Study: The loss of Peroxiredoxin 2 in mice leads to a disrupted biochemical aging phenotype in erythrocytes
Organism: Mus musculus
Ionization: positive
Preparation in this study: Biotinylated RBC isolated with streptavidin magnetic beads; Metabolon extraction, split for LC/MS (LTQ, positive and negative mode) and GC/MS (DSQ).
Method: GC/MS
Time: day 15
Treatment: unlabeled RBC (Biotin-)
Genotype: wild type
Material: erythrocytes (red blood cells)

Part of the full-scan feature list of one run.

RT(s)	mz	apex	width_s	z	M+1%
1009	210.1	9.3e4	6	-	-
1009	145.3	1.1e5	2	-	-
1009	205.2	1.3e5	5	-	-
1009	251.1	1.0e5	2	-	-
1009	204.9	1.1e5	2	-	-
1009	149.1	8.2e4	4	-	-
1010	72.4	1.8e5	1	-	-
1010	135.1	8.6e4	3	-	-
1010	177.0	7.0e4	6	-	-
1010	105.0	6.4e4	3	-	-
1010	132.4	6.3e4	1	-	-
1010	96.1	2.3e5	9	-	-
1010	264.6	7.9e4	4	-	-
1011	340.7	2.3e5	1	-	-
1011	280.5	2.3e5	2	-	-
1011	279.7	1.1e5	1	-	-
1011	265.4	6.6e4	3	-	-
1011	223.1	6.1e4	3	-	-
1011	58.8	7.5e4	2	-	-
1011	221.0	1.7e5	4	-	-
1011	190.4	8.8e4	5	-	-
1012	251.1	1.1e5	2	-	-
1012	146.3	1.2e5	2	-	-
1012	326.5	9.0e4	3	-	-
1012	295.3	7.9e4	2	-	-
1012	117.0	6.7e4	2	-	-
1012	131.9	6.7e4	1	-	-
1012	72.4	1.9e5	3	-	-
1012	69.1	6.2e4	1	-	-
1013	134.1	9.4e4	2	-	-
1013	430.1	6.3e4	9	-	-
1013	339.2	1.0e5	2	-	-
1013	197.1	8.1e4	2	-	-
1013	103.0	6.1e4	2	-	-
1014	204.8	1.1e5	3	-	-
1014	253.1	7.6e4	3	-	-
1014	293.2	6.3e4	2	-	-
1014	95.1	7.5e4	1	-	-
1014	189.2	7.0e4	3	-	-
1014	89.0	7.2e4	2	-	-
